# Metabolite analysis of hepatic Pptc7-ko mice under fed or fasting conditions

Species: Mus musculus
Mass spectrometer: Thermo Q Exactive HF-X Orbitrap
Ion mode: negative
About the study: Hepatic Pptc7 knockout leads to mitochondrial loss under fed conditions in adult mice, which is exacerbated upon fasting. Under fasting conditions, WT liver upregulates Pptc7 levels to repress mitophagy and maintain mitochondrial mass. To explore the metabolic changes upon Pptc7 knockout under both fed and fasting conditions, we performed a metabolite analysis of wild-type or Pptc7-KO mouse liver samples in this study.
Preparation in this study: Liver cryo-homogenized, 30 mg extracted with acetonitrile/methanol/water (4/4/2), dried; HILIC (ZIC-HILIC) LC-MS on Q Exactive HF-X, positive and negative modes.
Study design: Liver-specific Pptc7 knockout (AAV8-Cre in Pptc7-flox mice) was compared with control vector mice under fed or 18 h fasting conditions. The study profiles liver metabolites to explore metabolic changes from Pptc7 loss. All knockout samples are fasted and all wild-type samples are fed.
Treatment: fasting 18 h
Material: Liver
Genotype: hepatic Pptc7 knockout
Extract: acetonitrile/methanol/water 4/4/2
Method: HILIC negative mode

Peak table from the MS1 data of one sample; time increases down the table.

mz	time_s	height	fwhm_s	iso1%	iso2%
134.8937	645	2.6e6	6	-	-
253.0500	645	1.9e6	8	-	-
239.0343	645	1.9e6	4	-	-
260.9710	645	1.3e6	3	-	-
235.9914	645	1.1e6	9	-	-
136.8907	645	8.3e5	6	-	-
211.0374	645	7.6e5	3	-	-
188.1035	646	8.3e5	4	-	-
71.0128	646	6.0e6	6	3	-
236.9878	646	4.5e6	8	-	-
308.9921	646	2.1e6	5	-	-
158.9383	646	9.2e5	5	-	-
275.0218	646	7.4e5	3	-	-
133.4705	646	6.6e5	5	-	-
292.8917	647	5.4e6	5	-	-
72.9921	647	3.2e6	4	-	-
292.9460	647	2.8e6	5	14	12
233.9241	647	2.7e6	5	12	11
336.8987	647	2.1e6	6	27	-
234.9214	647	2.1e6	5	-	-
210.9313	647	1.6e6	4	-	-
331.9479	647	1.3e6	4	-	-
355.0883	647	1.2e6	5	17	-
154.8760	647	1.1e6	4	-	-
618.0863	647	1.1e6	4	20	-
384.9571	647	1.0e6	3	-	-
430.8357	647	1.0e6	3	23	-
311.9018	647	1.0e6	5	-	-
217.9915	647	9.6e5	3	-	-
293.8913	647	9.1e5	5	-	-
294.8882	647	7.5e5	7	-	-
557.0200	647	7.2e5	3	-	-
235.9535	648	6.1e6	5	-	-
310.9022	648	5.8e6	4	-	-
208.9343	648	3.7e6	5	-	-
146.9651	648	3.1e6	5	-	-
370.8689	648	3.0e6	4	25	19
313.9311	648	2.5e6	4	-	-
96.9752	648	1.9e6	8	-	-
373.0390	648	9.8e5	3	-	-
286.9120	648	9.1e5	4	-	-
312.8989	648	8.0e5	5	-	-
123.9011	648	7.6e5	13	-	-
76.9690	648	7.2e5	9	-	-
231.0985	648	2.1e6	5	-	-
91.0292	648	1.1e6	11	-	-
216.0986	648	7.4e5	4	-	-
161.0561	649	2.4e6	4	-	-
317.1355	649	4.1e6	4	14	-
87.0078	649	1.2e6	5	-	-
444.9237	649	8.9e5	6	-	-
348.9360	649	8.3e5	8	-	-
365.0911	649	8.0e5	3	-	-
386.9697	649	7.4e5	3	-	-
272.8833	650	2.7e6	6	-	-
314.9654	650	2.0e6	4	13	-
195.9054	650	1.9e6	7	-	-
247.9900	650	1.9e6	4	-	-
180.9901	650	1.0e6	4	-	-
336.9457	650	7.0e5	3	-	-
300.1092	650	6.8e5	3	-	-
156.0269	650	2.8e6	4	-	-
173.0813	650	1.9e6	5	-	-
207.9553	650	1.7e6	4	-	-
320.0112	650	1.6e6	6	-	-
316.1766	650	1.4e6	5	16	-
574.0598	650	1.1e6	5	-	-
113.0347	650	1.1e6	5	-	-
397.9886	650	1.1e6	6	26	-
426.9130	650	8.5e5	8	-	-
603.0045	650	8.5e5	4	-	-
75.0208	650	7.3e5	4	-	-
187.0970	650	7.2e5	7	-	-
522.0423	650	6.5e5	4	-	-
170.0120	651	4.6e6	4	-	-
643.0258	651	3.1e6	4	22	8
282.5220	651	2.8e6	3	31	-
721.0027	651	1.6e6	3	24	-
221.0665	651	1.3e6	5	-	-
323.0286	651	1.1e6	4	-	-
330.0144	651	1.1e6	3	-	-
278.0881	651	9.2e5	4	-	-
584.0211	651	7.5e5	3	-	-
272.0543	651	7.4e5	4	-	-
306.1196	651	7.1e5	3	-	-
422.0875	651	6.7e5	5	-	-
168.0271	652	4.0e6	6	-	-
147.0422	652	2.4e6	5	-	-
136.9638	652	1.5e6	4	-	-
462.0319	652	9.8e5	5	-	-
309.0831	652	8.4e5	4	-	-
145.6128	652	6.6e5	5	-	-
315.0811	653	2.0e6	4	-	-
228.0487	653	1.9e6	6	-	-
279.0722	653	1.4e6	5	-	-
485.1021	653	1.2e6	4	-	-
183.9702	653	9.8e5	6	-	-
335.0651	653	8.9e5	4	-	-
242.0472	653	6.6e5	3	-	-
268.0498	653	6.0e6	5	9	-
